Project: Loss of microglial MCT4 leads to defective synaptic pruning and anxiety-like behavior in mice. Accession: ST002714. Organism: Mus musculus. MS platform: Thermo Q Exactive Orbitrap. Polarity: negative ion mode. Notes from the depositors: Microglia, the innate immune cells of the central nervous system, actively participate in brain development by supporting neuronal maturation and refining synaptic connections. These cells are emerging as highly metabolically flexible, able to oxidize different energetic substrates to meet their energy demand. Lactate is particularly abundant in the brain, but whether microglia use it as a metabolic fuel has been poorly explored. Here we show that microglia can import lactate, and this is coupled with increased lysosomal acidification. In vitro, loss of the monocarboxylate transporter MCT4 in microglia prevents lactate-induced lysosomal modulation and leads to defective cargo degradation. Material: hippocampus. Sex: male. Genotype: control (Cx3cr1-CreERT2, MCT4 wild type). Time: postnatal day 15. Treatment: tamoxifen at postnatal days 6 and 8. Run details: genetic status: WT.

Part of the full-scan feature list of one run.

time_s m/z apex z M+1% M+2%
135 210.041 5.3e3 - - -
136 171.041 6.1e3 - - -
137 295.228 6.0e3 - - -
137 219.087 4.2e3 - - -
137 173.057 4.1e3 - - -
138 181.051 7.8e3 - - -
138 201.089 7.3e3 - - -
138 347.262 6.3e3 - - -
138 240.100 4.4e3 - - -
138 257.103 4.4e3 - - -
138 228.088 3.9e3 - - -
138 389.260 3.1e3 - - -
138 142.040 2.0e4 - - -
138 213.089 1.7e4 - - -
138 211.073 1.1e4 - - -
138 375.268 9.0e3 - - -
138 237.089 8.8e3 - - -
138 227.104 8.6e3 - - -
138 342.176 8.0e3 - - -
138 158.071 7.9e3 - - -
138 450.296 7.1e3 - - -
138 252.100 6.8e3 - - -
138 187.025 6.8e3 - - -
138 134.058 6.4e3 - - -
138 145.998 4.9e3 - - -
138 381.260 4.8e3 - - -
138 143.106 4.8e3 - - -
138 530.301 4.4e3 - - -
138 537.383 4.1e3 - - -
138 266.151 4.0e3 - - -
138 468.233 3.8e3 - - -
138 203.057 3.6e3 - - -
139 377.290 3.6e4 - - -
139 121.028 2.7e4 - - -
139 389.274 2.3e4 - - -
139 146.071 2.2e4 - - -
139 185.082 1.4e4 - - -
139 180.032 1.1e4 - - -
139 189.077 1.0e4 - - -
139 119.060 9.3e3 - - -
